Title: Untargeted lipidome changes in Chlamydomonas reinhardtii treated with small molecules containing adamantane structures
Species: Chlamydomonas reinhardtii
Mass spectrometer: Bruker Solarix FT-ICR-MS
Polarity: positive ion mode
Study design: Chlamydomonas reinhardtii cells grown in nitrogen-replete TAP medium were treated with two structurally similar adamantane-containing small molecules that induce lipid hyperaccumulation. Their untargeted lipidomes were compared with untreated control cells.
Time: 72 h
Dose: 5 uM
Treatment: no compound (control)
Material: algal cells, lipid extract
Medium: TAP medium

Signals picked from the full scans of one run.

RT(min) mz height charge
25.66 861.642 4.0e6 1
25.66 860.510 3.0e6 1
25.66 430.299 1.8e6 2
25.66 154.868 1.8e6 -
25.66 927.417 1.7e6 1
25.67 579.521 2.9e6 1
25.68 742.505 3.5e6 -
25.68 894.500 2.3e6 -
25.68 1627.009 1.7e6 -
25.69 1940.882 4.7e6 -
25.69 926.414 3.1e6 -
25.69 647.969 2.0e6 -
25.69 379.310 1.9e6 -
25.69 366.335 1.8e6 -
25.69 377.249 1.7e6 2
25.70 754.523 6.8e6 -
25.70 873.541 3.4e6 -
25.70 367.765 1.7e6 -
25.71 790.491 7.1e6 1
25.71 395.282 6.0e6 1
25.71 366.804 5.6e6 2
25.71 732.786 2.2e6 -
25.71 784.568 2.1e6 1
25.72 732.336 7.9e6 -
25.72 927.566 4.6e6 -
25.73 754.432 2.3e6 -
25.74 720.506 3.6e6 1
25.74 366.756 1.9e6 -
25.74 1213.017 1.8e6 1
25.76 244.529 2.6e6 -
25.76 732.748 2.4e6 -
25.77 366.323 5.1e6 -
25.77 395.784 3.3e6 -
25.77 790.443 1.7e6 -
25.78 435.746 5.6e6 2
25.78 647.400 2.0e6 -
25.78 748.507 1.8e6 -
25.79 927.579 2.7e6 -
25.80 395.306 5.1e6 -
25.80 1928.360 4.3e6 -
25.80 790.683 4.0e6 -
25.80 790.395 2.5e6 -
25.80 836.575 2.3e6 -
25.80 579.510 2.0e6 1
25.81 862.585 4.3e6 1
25.81 893.511 3.9e6 1
25.81 863.657 2.9e6 -
25.81 647.009 2.1e6 -
25.82 663.399 1.9e6 -
25.84 183.138 4.0e6 -
25.84 682.516 2.7e6 1
25.84 663.437 2.2e6 -
25.84 816.581 1.8e6 -
25.84 864.593 1.7e6 -
25.86 893.429 3.1e6 1
25.86 593.549 3.0e6 1
25.86 893.364 1.9e6 -
25.86 746.559 1.8e6 -
25.87 873.551 3.2e6 -
25.87 873.409 1.9e6 -
25.87 817.629 1.9e6 -
25.87 864.655 1.7e6 -
25.87 678.670 1.7e6 -
25.88 593.576 5.8e6 1
25.88 873.517 3.0e6 1
25.88 593.519 2.8e6 1
25.88 678.648 2.2e6 1
25.88 647.497 2.1e6 -
25.88 817.581 1.8e6 -
25.88 647.964 1.8e6 -
25.89 862.656 4.6e6 -
25.89 720.461 3.8e6 1
25.89 893.482 3.3e6 -
25.89 888.590 3.2e6 1
25.89 706.528 2.4e6 1
25.89 360.261 2.0e6 2
25.90 836.584 2.9e6 1
25.91 732.406 7.4e6 1
25.91 720.517 6.9e6 1
25.91 366.303 2.0e6 -
25.91 678.630 1.8e6 -
25.91 594.590 1.7e6 -
25.92 682.525 3.7e6 -
25.92 682.546 2.6e6 1
25.92 836.520 2.0e6 1
25.93 720.567 3.4e6 1
25.93 836.612 3.3e6 1
25.93 746.564 2.2e6 -
25.93 838.657 2.1e6 -
25.94 1945.102 3.0e6 -
25.94 888.677 2.9e6 -
25.94 836.635 2.8e6 1
25.94 894.482 2.2e6 -
25.96 647.288 2.3e6 -
25.97 888.531 2.1e6 1
25.97 813.617 2.1e6 -
25.98 682.505 3.1e6 1
25.98 863.605 2.8e6 1
25.98 889.647 2.1e6 -
25.98 682.458 1.9e6 -
25.99 709.517 4.9e6 -
25.99 889.679 1.9e6 -
25.99 756.554 1.8e6 -
26.00 862.632 5.1e6 -
26.01 1932.521 5.1e6 -
26.01 862.526 3.4e6 1
26.03 862.600 4.1e6 -
26.03 663.399 2.3e6 -
26.04 647.219 2.4e6 -
26.04 663.415 1.8e6 -
26.04 748.492 1.7e6 1
26.06 1928.330 4.3e6 -
26.07 1940.854 4.9e6 -
26.07 1924.191 2.9e6 -
26.07 796.560 1.7e6 -
26.08 812.585 6.1e6 -
26.08 888.643 1.8e6 -
26.09 1945.065 2.9e6 -
26.09 893.476 2.9e6 -
26.10 758.567 4.7e6 -
26.10 756.528 2.9e6 1
26.10 647.251 2.5e6 -
26.10 646.783 1.8e6 -
26.13 710.520 3.1e6 -
26.13 795.557 2.9e6 -
26.13 647.625 2.2e6 -
26.13 646.691 2.2e6 -
26.14 366.273 2.2e6 -
26.14 891.663 2.1e6 -
26.14 862.579 1.7e6 -
26.15 435.763 2.0e6 2
26.15 732.405 1.8e6 1
26.18 758.558 3.5e6 -
26.18 354.274 3.4e6 -
26.18 735.424 3.4e6 1
26.18 839.630 3.0e6 -
26.18 793.605 2.8e6 -
26.18 607.541 2.1e6 1
26.18 853.625 1.8e6 -
26.18 766.493 1.7e6 -
26.19 354.279 4.2e6 2
26.19 873.469 2.4e6 -
26.19 772.550 1.7e6 1
26.20 813.590 4.7e6 -
26.20 1451.818 2.4e6 -
26.20 840.658 2.0e6 -
26.21 873.548 2.1e6 -
26.21 607.554 1.7e6 -
26.22 737.538 1.8e6 -
26.23 746.469 4.6e6 1
26.23 890.694 3.2e6 -
26.23 853.579 1.9e6 1
26.23 890.546 1.8e6 1
26.23 929.597 1.7e6 -
26.24 865.608 5.4e6 -
26.24 890.611 3.4e6 1
26.24 432.314 2.9e6 2
26.24 894.517 1.9e6 -
26.25 1936.708 5.7e6 -
26.25 864.542 5.2e6 1
26.25 183.642 3.6e6 -
26.25 373.267 2.8e6 2
26.25 880.688 1.9e6 1
26.25 853.648 1.9e6 -
26.27 795.542 7.8e6 -
26.27 1932.532 5.2e6 -
26.27 814.572 3.4e6 -
26.27 795.487 3.4e6 1
26.27 772.576 3.1e6 1
26.27 406.308 3.1e6 2
26.28 812.508 7.8e6 1
26.28 244.862 6.9e6 -
26.28 406.293 5.5e6 2
26.28 796.592 4.9e6 1
26.28 838.535 4.9e6 1
26.28 766.594 3.3e6 1
26.28 367.326 3.3e6 -
26.28 419.309 3.2e6 2
26.28 397.781 2.4e6 2
26.28 891.700 2.2e6 -
26.28 818.514 1.7e6 -
26.29 733.508 4.7e6 -
26.29 1608.191 1.7e6 1
26.30 396.290 5.2e6 -
26.30 796.546 4.8e6 1
26.30 818.572 3.7e6 -
26.30 1450.815 2.8e6 -
26.30 1808.999 2.3e6 -
26.30 866.553 2.2e6 -
26.30 419.324 1.7e6 -
26.31 818.625 4.1e6 -
26.31 766.544 2.4e6 -
26.31 928.429 2.4e6 1
26.31 772.525 2.3e6 1
26.31 756.447 2.3e6 1
26.31 380.320 1.8e6 2
26.32 253.524 1.9e6 3
26.33 872.531 5.2e6 1
26.33 890.676 3.3e6 1
26.33 253.529 3.2e6 3
26.33 396.792 2.7e6 -
26.34 734.317 8.0e6 -
26.34 792.506 6.5e6 1
26.34 354.274 4.2e6 2
26.34 183.637 4.0e6 -
26.34 1924.238 3.1e6 -
26.34 154.427 2.8e6 -
26.34 253.537 1.9e6 3
26.34 841.619 1.7e6 -
26.35 708.420 6.6e6 1
26.35 812.450 3.8e6 -
26.35 819.594 3.8e6 1
26.35 154.424 3.6e6 -
26.35 794.570 3.2e6 -
26.35 929.508 3.1e6 1
26.35 838.473 2.2e6 1
26.35 732.412 2.2e6 1
26.35 864.483 2.1e6 1
26.35 1920.119 1.9e6 -
26.35 746.415 1.8e6 1
26.35 795.431 1.7e6 -
26.37 1443.099 3.9e6 1
26.37 766.575 2.9e6 -
26.37 756.390 2.3e6 1
26.37 762.425 2.3e6 -
26.38 761.674 2.0e6 -
26.39 762.580 7.6e6 1
26.39 735.797 3.7e6 -
26.39 396.315 2.9e6 -
26.39 1808.009 2.1e6 -
26.40 245.180 8.0e6 -
26.40 734.257 4.4e6 -
26.40 1945.146 2.8e6 -
26.40 894.498 1.7e6 1
26.40 734.160 1.6e6 -
26.41 183.893 6.8e6 -
26.41 1442.037 5.2e6 -
26.41 1628.040 2.5e6 1
26.41 735.909 2.4e6 -
26.41 183.890 2.3e6 -
26.42 183.901 7.5e6 -
26.42 735.749 7.2e6 -
26.42 760.352 4.6e6 -
26.42 735.157 3.2e6 -
26.42 1442.995 3.1e6 -
26.42 735.085 3.1e6 -
26.42 735.007 2.1e6 -
26.42 367.537 1.9e6 -
26.43 734.843 3.9e6 -
26.43 735.036 2.6e6 -
26.43 865.639 2.5e6 -
26.43 734.968 2.5e6 -
26.44 244.889 8.0e6 -
26.44 864.671 5.7e6 -
26.44 1497.117 2.2e6 -
26.44 747.546 1.8e6 -
26.45 1940.933 4.6e6 -
26.45 380.260 3.1e6 -
26.45 1924.247 2.9e6 -
26.45 792.352 1.8e6 1
26.47 1491.096 5.2e6 -
26.47 736.164 2.3e6 -
26.47 1493.690 2.0e6 -
26.48 734.995 2.4e6 -
26.48 734.926 2.1e6 -
26.49 367.751 6.5e6 -
26.49 1936.711 5.8e6 -
26.49 183.894 5.3e6 -
26.49 734.830 4.3e6 -
26.49 380.313 4.2e6 -
26.49 1397.986 3.7e6 -
26.49 253.550 2.3e6 -
26.49 734.013 2.1e6 -
26.49 253.542 2.1e6 -
26.49 734.981 1.9e6 -
26.49 2203.484 1.7e6 -
26.50 871.502 4.5e6 -
26.50 183.668 3.0e6 -
26.50 1945.117 3.0e6 -
26.50 1627.979 2.7e6 -
26.50 380.330 2.5e6 -
26.50 1494.903 2.2e6 -
26.50 760.210 1.8e6 -
26.50 244.897 1.8e6 -
26.50 1466.947 1.7e6 -
26.51 735.291 7.0e6 -
26.51 367.224 6.1e6 -
26.51 734.139 5.3e6 -
26.51 734.859 3.9e6 -
26.51 794.590 3.9e6 -
26.51 1492.045 3.9e6 -
26.51 733.996 3.5e6 -
26.51 1467.159 2.6e6 -
26.51 368.040 2.2e6 -
26.51 734.912 2.2e6 -
26.51 736.867 1.9e6 -
26.51 735.269 1.9e6 -
26.51 367.208 1.8e6 -
26.51 763.586 1.7e6 -
26.51 368.243 1.7e6 -
26.52 1490.026 6.2e6 -
26.52 734.222 5.6e6 -
26.52 734.190 4.6e6 -
26.52 489.429 2.1e6 -
26.52 489.456 1.7e6 -
26.53 872.504 2.8e6 -
26.53 154.425 2.6e6 -
26.53 1626.974 2.3e6 -
26.54 183.914 6.3e6 -
26.54 245.225 5.3e6 -
26.54 154.422 4.1e6 -
26.54 154.417 3.2e6 -
26.54 733.971 3.0e6 -
26.54 736.227 3.0e6 -
26.54 734.898 2.4e6 -
26.54 2202.442 2.3e6 -
26.54 735.025 2.1e6 -
26.54 1497.083 2.1e6 -
26.54 154.419 2.0e6 -
26.54 735.862 1.7e6 -
26.55 1468.508 7.0e6 -
26.55 928.542 4.9e6 1
26.55 367.038 3.1e6 -
26.55 731.555 2.6e6 -
26.55 734.941 2.6e6 -
26.55 1526.099 2.0e6 1
26.56 1940.906 4.5e6 -
26.56 1928.376 4.3e6 -
26.56 2202.419 2.5e6 -
26.56 736.099 1.9e6 -
26.56 1398.989 1.9e6 -
26.56 2203.561 1.7e6 -
26.58 1496.083 7.2e6 -
26.58 1491.032 5.6e6 -
26.58 766.597 5.5e6 -
26.58 380.799 3.9e6 -
26.58 367.725 3.6e6 -
26.58 245.175 3.0e6 -
26.58 1924.243 3.0e6 -
26.58 1584.139 2.8e6 -
26.58 734.036 2.7e6 -
26.58 245.535 2.5e6 -
26.58 368.323 2.4e6 -
26.58 646.699 2.0e6 -
26.59 736.737 3.5e6 -
26.59 183.668 2.9e6 -
26.59 736.799 2.4e6 -
26.60 840.642 5.3e6 -
26.60 1490.093 4.8e6 -
26.60 757.544 3.8e6 -
26.60 734.885 3.0e6 -
26.60 892.661 2.3e6 -
26.60 763.566 1.8e6 -
26.61 735.066 3.5e6 -
26.62 929.579 4.5e6 -
26.62 892.693 3.7e6 -
26.62 183.667 2.9e6 -
26.62 154.425 2.5e6 -
26.62 735.824 2.4e6 -
26.63 367.350 6.3e6 -
26.63 734.269 5.3e6 -
26.63 1584.205 3.3e6 -
26.63 737.620 2.7e6 -
26.63 1629.050 1.7e6 -
26.63 1452.686 1.7e6 -
26.64 819.622 4.9e6 -
26.64 1396.981 4.2e6 -
26.64 841.644 3.4e6 -
26.64 154.426 2.4e6 -
26.64 736.172 2.1e6 -
26.65 840.669 6.8e6 1
26.65 736.355 5.8e6 1
26.65 154.422 3.7e6 -
26.65 734.871 2.8e6 -
26.65 736.002 1.9e6 -
26.65 735.940 1.9e6 -
26.66 245.222 4.5e6 -
26.66 840.613 3.1e6 -
26.66 183.886 2.1e6 -
26.68 868.663 6.7e6 -
26.68 794.615 4.6e6 -
26.69 1936.683 5.8e6 -
26.69 866.748 3.7e6 -
26.69 893.697 2.4e6 -
26.69 735.968 2.2e6 -
26.69 433.353 2.0e6 2
26.70 866.481 5.0e6 1
26.70 735.007 1.9e6 -
26.71 734.254 4.7e6 -
26.71 734.950 2.0e6 -
26.71 1468.608 1.7e6 -
26.72 734.310 5.7e6 -
26.72 1627.044 2.2e6 -
26.72 734.166 1.7e6 -
26.73 762.578 5.3e6 -
26.73 792.663 5.2e6 1
26.73 736.243 2.6e6 -
26.73 736.185 2.1e6 -
26.74 734.732 7.5e6 -
26.74 734.801 3.7e6 -
